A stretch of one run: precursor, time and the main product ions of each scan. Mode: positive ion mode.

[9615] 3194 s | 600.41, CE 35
582.38 999
581.36 128
564.42 121
544.47 243
542.55 98
520.42 111
508.40 949
507.39 264
432.31 150
420.44 294
414.35 109
392.30 175
391.37 180
388.25 134
352.40 110
299.27 138
288.43 99
274.45 123
263.37 111
252.18 107
250.67 138
248.22 114
247.28 97
223.27 144
222.19 355
221.15 584
209.37 150
207.23 109

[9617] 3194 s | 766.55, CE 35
749.53 21
731.12 52
676.99 21
654.17 23
653.27 40
623.94 51
603.49 60
587.50 999
569.49 114
565.96 119
553.35 52
495.39 22
471.28 23
417.23 25
357.49 30
335.22 72
241.15 34

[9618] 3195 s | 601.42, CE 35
583.38 999
582.61 260
565.43 168
545.23 208
509.40 779
508.43 268
443.13 81
442.25 76
433.30 115
432.15 83
421.26 89
420.31 127
419.00 112
393.27 114
392.28 101
391.40 99
388.44 77
378.26 89
377.31 86
376.32 77
367.20 76
366.32 89
361.29 78
300.25 156
286.13 89
223.15 200
222.16 290
221.21 306

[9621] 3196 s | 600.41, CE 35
582.30 999
581.37 208
564.40 138
544.40 245
508.31 984
507.33 241
442.38 100
432.22 182
420.27 207
419.33 115
414.42 132
392.24 273
391.26 189
388.33 115
387.29 105
378.33 95
365.32 127
360.29 99
313.36 94
300.18 147
299.33 150
251.23 93
247.21 111
223.32 116
222.21 379
221.14 584
210.23 117
209.24 161

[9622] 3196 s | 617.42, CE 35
599.29 999
598.32 346
581.47 117
559.38 56
558.57 51
525.41 284
524.35 491
523.28 88
431.34 95
413.39 68
405.24 46
391.29 104
390.43 51
373.46 58
365.27 54
325.30 49
313.35 65
301.16 46
299.19 104
287.18 127
286.30 122
285.28 61
237.18 48
235.31 52
233.33 47
222.25 57
221.28 143
197.10 46

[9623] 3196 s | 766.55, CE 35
748.83 55
739.78 46
730.79 34
723.50 47
713.55 76
674.15 23
631.10 56
625.35 35
597.53 37
587.94 33
587.32 999
583.43 23
569.43 263
525.19 33
514.11 63
513.01 31
495.32 39
489.05 24
474.98 43
433.56 23
335.32 62
325.42 63
311.35 39
271.34 31
227.06 28

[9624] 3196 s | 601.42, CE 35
583.35 999
582.41 285
565.38 165
545.31 99
544.31 78
543.20 104
509.32 714
508.46 234
507.58 92
433.34 105
421.27 155
420.31 204
415.25 77
393.41 122
392.24 132
378.25 87
377.26 97
300.29 109
299.13 79
287.44 94
276.34 104
262.30 78
261.28 77
247.24 110
223.26 128
222.18 234
221.19 274
209.19 131

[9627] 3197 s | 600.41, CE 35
582.46 816
581.44 281
564.50 137
544.41 141
543.42 88
508.35 999
507.39 370
442.36 101
432.35 211
420.41 242
419.04 205
414.28 100
392.33 199
391.16 112
388.40 153
365.24 92
364.32 94
352.36 78
300.40 164
299.30 103
287.26 102
286.54 86
247.13 86
222.18 181
221.15 521
209.24 118
207.23 109
203.22 116

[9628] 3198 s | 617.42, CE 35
599.40 999
598.39 576
581.44 159
525.41 201
524.35 528
523.36 99
506.51 60
431.25 223
419.21 71
413.20 51
405.22 50
391.26 92
390.30 45
389.36 55
377.34 57
341.12 48
321.43 48
299.33 98
298.22 57
287.24 146
286.29 174
273.23 78
253.40 52
225.05 44
223.17 57
221.25 232
209.31 62
203.33 46

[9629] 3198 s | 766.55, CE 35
731.29 71
699.45 31
693.49 28
649.42 83
588.02 26
587.38 999
569.35 217
553.14 29
525.23 52
495.35 110
445.61 63
371.10 25
336.39 22
335.15 48
326.32 26
321.40 35
309.24 89
243.46 31

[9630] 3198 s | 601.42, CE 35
583.41 959
582.78 331
565.33 247
545.29 118
527.30 88
509.38 999
508.33 379
507.24 89
442.29 100
421.32 198
420.32 142
388.23 127
378.26 90
375.13 104
363.48 86
361.15 89
311.37 93
300.35 108
299.27 95
247.28 93
225.31 86
223.14 184
222.18 310
221.23 227
208.39 85
207.26 86
197.21 104
182.35 85

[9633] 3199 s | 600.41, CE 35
582.39 667
581.35 105
544.37 135
508.38 999
507.40 203
506.64 86
494.38 80
442.28 82
432.24 134
431.25 115
420.29 140
419.33 76
392.32 172
391.32 72
388.32 81
378.29 76
366.23 118
365.28 134
299.23 144
288.30 85
287.22 117
282.34 96
246.63 73
223.18 79
222.22 264
221.16 459
209.32 94
183.21 85

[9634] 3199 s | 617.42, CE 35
599.33 999
598.50 325
581.27 144
559.44 51
525.27 432
524.24 285
523.48 113
431.28 93
419.41 47
413.39 71
407.96 49
391.21 137
311.24 52
301.25 47
299.27 95
287.35 116
286.24 165
285.33 62
272.54 47
263.20 47
251.33 45
223.26 47
222.27 114
221.20 195
209.36 56
197.22 53
195.32 44
181.18 51

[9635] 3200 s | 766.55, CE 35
749.28 57
731.53 23
730.85 108
683.51 52
681.90 50
679.15 35
587.47 999
584.56 32
569.43 310
558.27 42
557.40 50
545.44 35
539.30 39
514.45 36
513.16 92
495.25 38
484.35 27
469.29 29
461.37 28
453.42 50
407.29 24
357.93 22
335.21 172
321.00 64
311.19 54
309.26 97
299.23 28
243.32 28

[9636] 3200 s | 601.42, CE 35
583.26 999
565.54 64
545.35 137
509.41 682
508.39 246
507.37 69
443.39 71
432.14 84
421.38 105
420.37 124
392.26 105
391.33 73
389.35 69
379.48 77
375.35 92
373.66 64
365.31 60
361.16 59
301.23 57
300.25 132
274.21 60
252.22 67
248.14 62
223.25 168
222.19 231
221.30 257
210.26 77
207.32 63

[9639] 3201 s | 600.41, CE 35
582.35 760
581.33 430
564.48 161
544.34 108
508.40 999
507.22 388
493.28 90
432.28 160
431.27 90
420.40 165
419.48 142
392.27 217
391.24 175
388.24 97
378.39 89
365.19 127
300.21 96
299.30 153
287.24 100
247.11 121
235.33 87
233.18 95
222.16 229
221.12 419
211.26 103
209.17 118
207.13 150
203.17 104

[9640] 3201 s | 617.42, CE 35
599.27 999
581.49 132
559.38 55
543.45 71
525.29 174
524.12 255
511.38 38
447.21 45
431.37 76
419.23 41
391.33 149
379.32 42
377.36 38
375.41 37
365.26 45
312.62 38
299.07 110
296.80 62
287.25 90
286.32 104
278.24 37
249.15 37
233.30 49
225.06 45
222.46 41
221.27 199
209.43 47
207.26 62

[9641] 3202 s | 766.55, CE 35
747.99 24
730.95 55
703.10 23
669.22 54
643.61 29
638.50 72
604.39 23
598.60 24
587.49 999
569.35 109
554.94 48
513.38 25
503.27 37
495.96 22
477.33 40
476.63 21
457.34 36
427.77 35
337.31 42
335.37 52
309.51 32

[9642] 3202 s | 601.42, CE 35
583.41 999
582.61 195
565.29 122
545.39 117
543.34 70
509.31 623
508.48 349
507.57 138
433.32 78
421.28 116
420.27 122
393.38 83
392.30 120
391.19 82
388.37 113
378.52 78
375.34 73
289.15 69
287.38 70
247.43 92
224.33 87
223.25 86
222.19 209
221.08 291
211.30 66
209.28 93
206.92 106
197.15 83

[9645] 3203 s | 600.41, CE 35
582.46 622
581.59 114
564.33 73
508.25 999
507.11 220
494.40 62
432.35 222
420.38 135
419.30 72
392.34 91
391.31 86
388.25 69
387.56 63
378.22 73
366.27 77
352.25 69
300.35 119
299.44 91
288.30 97
275.34 65
233.17 71
224.16 66
223.27 75
222.28 184
221.17 397
210.36 66
209.28 76
207.28 69

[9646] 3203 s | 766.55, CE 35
738.43 25
731.47 106
722.48 26
721.75 30
717.70 32
662.37 30
635.31 21
604.78 26
587.39 999
583.43 23
569.36 201
514.27 61
513.12 31
495.23 32
477.36 40
449.42 21
429.38 31
423.54 27
402.41 47
399.63 20
337.33 45
335.01 59
311.58 30
309.34 79
303.40 23
288.88 36
243.31 23
234.39 29

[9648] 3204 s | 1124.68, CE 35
1106.66 269
1105.99 39
1096.64 40
1066.65 999
1065.88 195
1038.55 44
995.56 82

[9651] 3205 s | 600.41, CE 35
582.36 999
581.48 531
564.41 142
544.41 95
543.31 123
508.44 878
507.53 522
506.63 97
494.39 102
442.38 114
432.28 148
420.35 125
419.33 166
392.37 219
391.35 171
387.05 97
378.26 97
366.36 101
365.19 94
364.30 127
300.16 85
299.25 123
287.28 160
233.16 97
223.32 125
222.26 286
221.21 456
209.27 87

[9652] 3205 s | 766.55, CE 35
749.04 66
736.27 64
731.24 110
723.64 33
713.09 32
699.55 30
663.60 32
587.40 999
569.48 211
556.27 24
551.64 22
535.33 26
526.24 25
515.11 22
497.46 29
495.35 76
479.15 29
468.75 35
433.30 33
369.29 43
363.31 34
337.47 55
335.33 30
321.35 45
307.32 20
291.16 41
269.25 28
225.14 76

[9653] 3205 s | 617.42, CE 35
599.28 999
581.36 156
559.68 51
558.82 47
525.41 248
524.55 148
451.33 45
431.37 93
409.38 47
391.26 163
379.40 46
378.22 72
365.15 44
363.34 52
313.16 111
287.35 99
286.14 73
285.20 59
275.16 49
265.15 92
247.23 67
237.30 49
233.27 56
225.25 53
223.25 73
221.22 120
203.21 82
181.22 61

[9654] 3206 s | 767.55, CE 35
739.67 126
721.60 78
706.81 72
693.72 152
655.33 254
601.84 67
592.51 107
588.46 999
587.65 742
570.66 106
569.49 109
559.58 157
555.40 78
553.16 174
540.51 73
534.77 157
520.34 72
518.47 225
514.10 105
499.24 76
495.49 160
471.40 97
469.14 142
336.31 179
309.41 173
308.13 94
307.27 115
220.14 67

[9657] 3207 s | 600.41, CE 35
582.47 727
581.40 519
564.35 167
544.31 67
508.26 999
507.30 405
442.39 84
432.30 83
420.28 129
419.30 116
392.29 140
391.31 102
378.17 82
377.28 88
365.18 115
300.15 68
299.19 122
287.26 88
281.23 65
261.25 95
247.22 71
233.25 71
222.20 142
221.08 354
209.21 134
207.16 82
195.15 78
181.10 87

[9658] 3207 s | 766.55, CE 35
748.48 49
738.57 27
731.42 52
723.67 31
719.93 48
677.89 20
637.01 38
624.80 35
587.46 999
569.33 128
553.56 25
488.40 28
471.52 31
459.33 28
430.45 31
413.53 30
337.38 62
335.09 32
223.59 23

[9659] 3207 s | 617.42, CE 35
599.34 999
581.40 132
571.52 86
543.50 37
525.35 286
524.45 87
476.59 58
451.43 100
431.34 73
409.15 84
405.23 52
391.20 117
379.37 50
377.23 54
375.22 34
319.46 50
311.11 55
287.26 87
286.33 84
277.36 50
271.26 51
245.30 54
233.27 93
224.89 37
223.40 82
221.18 108
209.39 63
205.28 37

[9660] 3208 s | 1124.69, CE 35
1106.65 217
1096.55 37
1066.53 999
1038.61 44
995.58 60
864.61 28

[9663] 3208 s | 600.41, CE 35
582.36 663
581.25 180
564.22 110
544.31 51
508.34 999
507.52 413
506.71 89
490.31 81
442.41 64
432.43 56
420.33 94
392.36 83
391.21 73
377.34 69
366.08 61
365.19 70
364.33 57
301.19 54
300.26 58
299.18 65
287.24 54
281.25 55
247.26 64
234.14 53
222.23 142
221.15 244
209.28 57
207.23 77

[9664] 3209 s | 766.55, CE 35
751.97 29
739.56 41
731.36 85
722.39 51
718.65 70
647.33 30
625.86 98
587.45 999
569.73 101
569.12 30
559.23 32
553.34 33
535.09 62
531.55 33
524.34 70
514.06 80
499.02 73
477.27 37
475.58 59
471.11 38
463.65 38
401.26 40
337.50 29
336.37 89
309.23 32
307.44 50
295.68 35
257.00 44

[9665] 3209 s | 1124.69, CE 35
1106.58 290
1096.55 37
1066.61 999
1065.96 214
1062.70 20
1038.66 40
995.60 70
994.86 21

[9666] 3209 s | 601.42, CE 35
583.32 899
582.32 158
565.41 123
564.60 67
545.47 68
509.35 999
508.23 496
420.33 66
416.36 60
393.33 72
378.41 78
375.41 76
366.34 76
365.40 59
353.36 70
300.27 78
285.54 64
281.36 64
261.23 62
234.32 58
233.34 57
223.17 93
222.18 187
221.17 141
210.28 57
209.29 64
208.21 63
183.17 60

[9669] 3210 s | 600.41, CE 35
582.32 726
581.36 595
564.41 149
563.41 100
544.35 82
543.31 61
508.33 999
507.34 701
442.34 65
441.25 81
420.39 66
419.37 72
392.27 76
391.25 118
377.28 105
374.40 58
365.19 85
364.17 56
359.32 73
313.29 59
299.35 96
287.23 75
235.21 66
223.26 66
222.21 87
221.16 288
209.23 83
207.16 101

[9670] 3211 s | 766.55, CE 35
748.37 52
731.55 51
723.83 41
722.81 40
718.74 32
692.88 47
684.12 34
626.31 53
597.49 25
587.41 999
586.26 34
569.30 72
558.96 38
542.34 24
526.50 54
515.20 110
502.46 28
481.36 32
479.62 33
444.47 28
369.14 38
359.28 54
339.32 38
337.37 28
317.15 30
307.23 223
273.03 27
258.97 76

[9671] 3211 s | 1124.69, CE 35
1106.56 325
1096.49 49
1066.66 999
1066.04 329
1062.63 27
1038.63 50
995.57 107
949.54 22
864.45 25

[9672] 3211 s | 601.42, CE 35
583.26 691
565.40 66
545.29 71
521.38 88
509.42 999
508.33 338
495.31 86
442.19 50
421.38 74
417.27 52
401.25 47
392.25 79
391.22 61
379.28 67
363.33 60
357.23 48
353.17 69
343.55 50
300.31 68
287.32 70
237.35 65
225.35 49
223.22 61
222.09 186
221.24 203
207.23 61
206.21 52
198.43 52

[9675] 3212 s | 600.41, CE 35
582.36 680
581.50 77
564.32 67
542.37 56
520.36 47
508.34 999
507.21 284
494.36 45
442.37 71
420.35 53
392.29 71
391.33 75
378.22 84
377.11 48
365.33 92
364.21 59
352.30 43
300.27 46
287.22 62
286.20 59
282.33 64
281.24 65
263.31 45
247.25 50
223.31 56
222.23 108
221.22 190
209.23 58

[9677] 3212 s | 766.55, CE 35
749.24 39
748.46 49
722.40 26
695.50 27
687.81 125
681.73 47
665.09 27
663.56 44
626.36 77
587.94 27
587.27 999
569.49 346
553.07 75
531.78 40
514.53 69
504.09 40
501.14 50
491.42 52
469.06 61
451.09 36
377.26 63
359.05 29
331.09 25
261.21 22

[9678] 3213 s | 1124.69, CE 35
1106.63 267
1105.74 45
1096.64 41
1066.62 999
1065.74 234
1038.65 43
995.61 69
994.66 21

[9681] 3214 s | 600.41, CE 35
582.33 563
581.40 236
564.51 144
520.19 45
508.38 999
507.46 386
494.26 46
442.32 93
432.40 46
420.13 60
416.41 48
415.42 49
392.31 73
391.21 66
378.26 65
374.40 45
365.12 63
364.00 52
299.25 64
249.22 53
233.21 67
223.19 67
222.19 100
221.19 249
211.15 46
210.14 50
209.19 65
207.24 64

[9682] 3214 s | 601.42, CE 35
583.37 761
582.55 180
565.41 159
521.38 79
509.39 999
508.34 434
491.26 86
443.38 69
425.44 53
421.33 55
419.32 62
393.25 78
392.23 52
379.23 77
378.33 55
357.31 52
312.19 51
300.28 94
299.45 56
282.34 49
237.26 63
233.29 58
225.34 59
223.18 59
222.27 143
221.33 204
210.30 57
209.32 52

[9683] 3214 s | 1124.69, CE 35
1106.63 254
1096.64 43
1066.67 999
1065.97 126
1062.79 23
1038.56 46
995.62 84
899.56 21
864.56 27

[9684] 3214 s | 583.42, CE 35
565.40 999
547.34 163
527.31 66
509.34 71
503.37 50
491.37 416
477.20 46
423.25 54
403.33 120
399.23 47
385.29 102
379.26 59
375.25 159
357.37 69
347.23 51
301.36 72
291.33 46
287.36 79
283.17 58
275.12 66
251.23 44
249.21 79
247.26 44
223.16 43
221.10 192
209.24 68
207.16 69
199.19 43

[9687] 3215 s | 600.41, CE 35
582.44 588
564.49 123
544.41 38
526.34 40
508.32 999
507.31 246
494.29 57
490.30 51
442.31 54
432.43 42
424.35 44
392.26 58
391.32 52
378.46 70
374.31 49
366.14 54
364.25 50
352.43 43
300.22 52
299.27 79
282.27 56
247.69 40
236.18 42
225.21 49
222.21 101
221.22 175
209.22 50
203.23 58

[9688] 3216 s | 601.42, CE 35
583.37 956
582.57 336
581.80 65
565.37 132
545.36 74
509.27 999
508.32 429
507.39 96
491.46 81
393.32 78
378.11 64
365.25 58
353.28 66
313.21 61
288.21 69
283.22 55
274.34 61
261.14 65
234.36 57
233.29 60
223.24 67
222.15 127
221.24 188
209.18 64
207.20 73
203.26 62
197.21 57
183.17 55

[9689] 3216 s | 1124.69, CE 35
1106.58 244
1096.69 41
1066.49 999
1038.66 34
995.55 69
864.55 20

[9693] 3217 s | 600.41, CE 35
582.35 547
581.44 400
564.27 120
563.38 43
508.37 999
507.28 417
494.39 43
442.44 51
419.35 43
392.33 75
391.31 84
378.27 62
377.20 88
365.33 71
364.29 41
360.25 45
300.28 59
299.35 57
287.37 51
281.40 46
273.27 44
251.22 70
247.24 42
223.27 47
222.20 104
221.14 189
209.16 55
207.29 62

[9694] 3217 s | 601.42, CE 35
583.42 877
582.38 130
565.48 144
545.38 76
521.26 94
509.43 999
508.52 435
507.78 126
491.33 95
443.35 82
421.36 94
403.31 56
392.43 58
391.42 62
375.24 94
366.33 72
365.37 101
312.27 57
300.20 100
281.26 85
259.29 73
234.14 93
223.24 81
222.23 184
221.20 201
209.40 65
208.28 68
191.45 56

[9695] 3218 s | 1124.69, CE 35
1106.59 286
1096.64 47
1067.60 26
1066.62 999
1065.89 128
1038.57 54
995.58 78
864.55 24

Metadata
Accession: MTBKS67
